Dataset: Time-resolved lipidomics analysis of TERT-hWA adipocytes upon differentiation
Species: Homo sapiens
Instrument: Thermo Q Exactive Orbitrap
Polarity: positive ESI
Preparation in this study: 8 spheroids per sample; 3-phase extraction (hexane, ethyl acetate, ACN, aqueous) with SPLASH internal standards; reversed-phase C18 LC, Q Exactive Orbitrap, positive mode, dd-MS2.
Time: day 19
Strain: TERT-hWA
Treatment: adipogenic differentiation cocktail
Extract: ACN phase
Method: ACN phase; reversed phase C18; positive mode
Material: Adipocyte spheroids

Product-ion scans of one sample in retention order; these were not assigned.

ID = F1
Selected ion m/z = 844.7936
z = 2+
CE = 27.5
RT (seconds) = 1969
#m/z (Th)  Rel. Int.
158.9645  164
226.9518  271
228.7586  53
232.8965  84
232.9084  92
242.9258  67
300.8959  742
306.8956  44
362.9276  68
368.8840  959
368.9071  55
430.9164  59
436.8713  1000
442.8704  80
504.8586  484
572.8481  92
578.8048  37
714.7753  63
782.7736  32
1067.5375  37
1603.5294  33
1668.8954  36

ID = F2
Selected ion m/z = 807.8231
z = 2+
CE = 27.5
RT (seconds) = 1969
#m/z (Th)  Rel. Int.
158.9644  613
163.2496  63
208.7281  62
218.9436  66
226.9518  1000
242.9259  89
267.3148  65
300.8963  105
325.1365  65
362.9273  129
368.8842  134
418.1158  64
420.8874  71
436.8722  249
504.8588  432
564.9122  66
572.8461  481
640.8346  273
708.8254  156
776.8069  112
814.2637  74
959.5183  77

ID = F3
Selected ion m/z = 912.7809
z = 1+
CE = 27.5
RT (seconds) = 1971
#m/z (Th)  Rel. Int.
90.9772  260
97.0061  116
158.9644  214
222.7697  70
226.9518  400
232.8975  105
232.9084  291
242.9255  81
300.8959  977
337.9680  65
368.8836  904
436.8708  1000
472.4060  70
504.8588  471
572.8477  77
606.6003  71
617.9987  70
654.2787  66
740.6188  80
748.1998  74
832.2492  74
902.9539  74

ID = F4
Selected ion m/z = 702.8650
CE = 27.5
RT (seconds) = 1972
#m/z (Th)  Rel. Int.
90.9772  123
97.0062  16
158.9644  189
226.9519  1000
294.9393  30
362.9265  57

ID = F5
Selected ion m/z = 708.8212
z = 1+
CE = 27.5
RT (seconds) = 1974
#m/z (Th)  Rel. Int.
51.9329  28
72.8891  29
90.9772  50
97.0078  131
145.1921  32
164.9207  49
210.0161  32
210.1493  34
217.0571  34
226.9523  70
232.8970  64
232.9081  415
242.9256  43
300.8958  1000
368.8833  377
436.8710  101
453.9186  33
538.4930  40
575.2070  35

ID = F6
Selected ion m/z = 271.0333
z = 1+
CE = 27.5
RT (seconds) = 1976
#m/z (Th)  Rel. Int.
97.0056  281
97.0086  293
135.0032  1000
159.0208  200
261.2376  175
263.2805  168
267.2122  163

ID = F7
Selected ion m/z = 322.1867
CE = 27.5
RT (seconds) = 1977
#m/z (Th)  Rel. Int.
69.9597  252
72.9424  242
85.0655  312
92.8822  302
94.9155  261
97.0072  1000
118.9779  258
131.1709  331
139.1064  238
180.8948  594
197.8113  306
206.8525  353
273.0196  281
297.8295  305

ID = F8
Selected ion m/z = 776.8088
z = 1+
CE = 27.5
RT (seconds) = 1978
#m/z (Th)  Rel. Int.
59.9703  50
77.0323  54
90.9774  170
97.0087  118
144.1495  52
145.1703  69
149.1739  50
158.9643  103
165.9994  54
169.8496  56
226.9517  68
232.8975  113
232.9076  371
247.7403  55
300.8958  1000
368.8839  533
436.8705  288
484.2342  62
539.7482  63
681.4288  73

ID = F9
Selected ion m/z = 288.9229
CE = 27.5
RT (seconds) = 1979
#m/z (Th)  Rel. Int.
90.9773  1000
97.0069  191
125.0002  26
154.0867  24
220.9348  135
235.8819  26

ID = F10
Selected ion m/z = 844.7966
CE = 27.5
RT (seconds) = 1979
#m/z (Th)  Rel. Int.
75.0802  87
90.9773  249
97.0063  500
97.0098  155
158.9643  202
162.9566  90
226.9520  174
232.9087  228
300.8962  1000
314.0172  107
368.8831  890
403.9505  91
433.4080  95
436.8095  147
436.8716  591
485.1034  99
504.7990  187
504.8584  134
536.7225  97
698.0510  97
777.8544  132
821.7308  129

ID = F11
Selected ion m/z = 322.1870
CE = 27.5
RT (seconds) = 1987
#m/z (Th)  Rel. Int.
78.9893  292
81.0982  265
97.0068  1000
104.0452  242
164.9205  435
180.8947  822
187.0968  490
216.0175  266
221.1582  270
277.0293  262
278.9794  279
309.1711  332

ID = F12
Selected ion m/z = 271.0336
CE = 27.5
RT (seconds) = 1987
#m/z (Th)  Rel. Int.
97.0061  1000
97.0095  338
135.0033  870
159.0208  292
228.9245  486

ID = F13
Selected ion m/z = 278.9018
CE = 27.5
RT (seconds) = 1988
#m/z (Th)  Rel. Int.
57.0707  98
65.0245  23
70.9043  21
72.0956  21
80.9486  138
87.0447  26
88.0823  22
90.9773  52
97.0064  90
149.0237  623
152.0391  24
158.9127  33
164.9209  1000
167.0341  21
180.8949  45
191.0708  86
209.0813  92
219.0575  36

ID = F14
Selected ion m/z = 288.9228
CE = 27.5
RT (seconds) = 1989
#m/z (Th)  Rel. Int.
68.9584  11
87.0792  13
90.9773  1000
95.0433  13
95.9489  13
97.0079  61
218.9061  13
220.9350  212
239.0399  13
265.8970  18
275.9598  13
280.9921  20

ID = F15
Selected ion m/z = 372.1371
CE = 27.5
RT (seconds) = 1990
#m/z (Th)  Rel. Int.
77.0126  361
89.0605  417
90.9773  1000
97.0077  852
98.9849  818
127.0535  337
174.9930  610
213.1409  352
229.7563  423
231.8146  364
294.7675  367
327.0790  561

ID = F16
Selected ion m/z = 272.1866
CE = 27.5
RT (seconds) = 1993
#m/z (Th)  Rel. Int.
90.9772  1000
91.9097  139
97.0068  441
98.9645  114
164.9209  185
195.1384  903
208.8759  143
216.8621  137
237.1856  321
255.1590  280
255.2335  126

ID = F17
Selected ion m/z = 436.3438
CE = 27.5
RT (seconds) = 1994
#m/z (Th)  Rel. Int.
65.0397  28
71.0866  31
89.9711  34
90.9773  52
97.0064  97
97.0093  36
149.0238  85
164.9209  611
220.9347  45
232.9084  1000
300.8356  61
300.8956  152
318.8459  115
352.6570  44
356.8014  45
368.8229  398

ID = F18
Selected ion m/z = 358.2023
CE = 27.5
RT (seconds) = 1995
#m/z (Th)  Rel. Int.
82.9581  303
90.9773  435
91.0549  892
97.0073  1000
107.0099  326
149.0237  600
164.9207  635
222.8799  633
259.1288  318
276.1067  303
335.6996  362

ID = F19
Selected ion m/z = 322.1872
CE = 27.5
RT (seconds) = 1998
#m/z (Th)  Rel. Int.
62.9381  338
79.0449  350
86.0485  328
97.0078  937
100.9310  342
137.1181  337
157.0502  360
161.0813  318
173.8029  308
180.8948  1000
187.0968  461
217.1069  424
245.8037  344
286.7128  357
297.1382  322

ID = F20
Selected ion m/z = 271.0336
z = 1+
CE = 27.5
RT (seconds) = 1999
#m/z (Th)  Rel. Int.
91.0873  406
97.0056  756
97.0082  876
135.0032  593
225.1267  485
228.9245  1000

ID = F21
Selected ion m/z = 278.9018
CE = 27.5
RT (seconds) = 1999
#m/z (Th)  Rel. Int.
57.0707  69
80.9486  292
86.0552  25
87.0447  30
97.0059  50
149.0237  612
151.0751  28
158.9130  38
164.9209  1000
167.0345  41
180.8950  47
191.0708  73
209.0812  124
219.0574  37
274.7005  25

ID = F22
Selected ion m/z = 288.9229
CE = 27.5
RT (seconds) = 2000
#m/z (Th)  Rel. Int.
64.9975  13
65.9864  119
65.9884  23
90.9773  1000
97.0055  25
97.0088  29
104.9926  12
220.9352  151
245.1700  12
245.1832  12
275.0833  12
280.9933  14

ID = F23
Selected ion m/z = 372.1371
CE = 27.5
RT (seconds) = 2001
#m/z (Th)  Rel. Int.
77.0550  268
82.0832  265
90.9774  588
92.9744  244
97.0053  523
97.0087  1000
98.9848  669
162.1897  272
164.0230  285
164.9205  315
165.1595  304
174.9926  646
190.7738  265
265.9500  291
348.9549  327

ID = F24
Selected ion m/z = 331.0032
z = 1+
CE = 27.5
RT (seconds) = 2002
#m/z (Th)  Rel. Int.
60.0268  57
80.9486  255
97.0080  184
98.9848  1000
112.9944  62
159.0421  259
174.9921  62
176.9899  76
236.1802  63
302.8679  278

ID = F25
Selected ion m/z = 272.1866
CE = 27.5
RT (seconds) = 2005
#m/z (Th)  Rel. Int.
90.9774  1000
97.0076  668
106.8454  195
120.8677  207
163.0712  179
191.9875  191
195.1385  977
201.8371  194
230.1800  179
237.1853  355
255.1593  565

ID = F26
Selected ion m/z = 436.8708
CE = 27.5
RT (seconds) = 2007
#m/z (Th)  Rel. Int.
64.0644  58
66.0822  244
66.0841  461
82.9590  66
90.9773  67
97.0068  213
97.9412  54
157.1735  79
164.9208  988
181.2284  59
210.0727  53
232.9083  1000
300.8348  164
300.8963  167
318.8463  301
356.8008  83
360.8925  282
368.8231  947
434.9136  67

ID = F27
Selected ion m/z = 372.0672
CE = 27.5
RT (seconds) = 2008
#m/z (Th)  Rel. Int.
90.9774  261
97.0070  1000
97.0098  272
98.9848  703
112.9786  262
171.2047  316
174.9925  639
210.8974  310
223.8224  291
223.8333  256
232.9894  285
295.7249  276
299.0736  243
303.8434  250
316.8948  308
327.0787  422
337.9935  253

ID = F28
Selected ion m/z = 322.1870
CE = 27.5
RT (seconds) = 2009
#m/z (Th)  Rel. Int.
97.0060  646
97.0088  485
118.1026  298
180.8949  1000
187.0971  504

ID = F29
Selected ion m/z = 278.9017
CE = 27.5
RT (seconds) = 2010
#m/z (Th)  Rel. Int.
57.0708  160
66.0400  365
66.8955  30
80.9486  559
81.8763  27
97.0074  123
107.9156  30
149.0237  819
158.9131  58
164.9209  1000
180.7930  30
180.8942  37
191.0708  130
209.0813  226
224.1922  31
276.7045  34

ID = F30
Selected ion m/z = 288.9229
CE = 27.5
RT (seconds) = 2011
#m/z (Th)  Rel. Int.
90.9773  1000
97.0058  12
97.0085  21
151.0346  10
164.9208  19
170.8904  11
220.9350  181
226.1807  10
229.2644  11
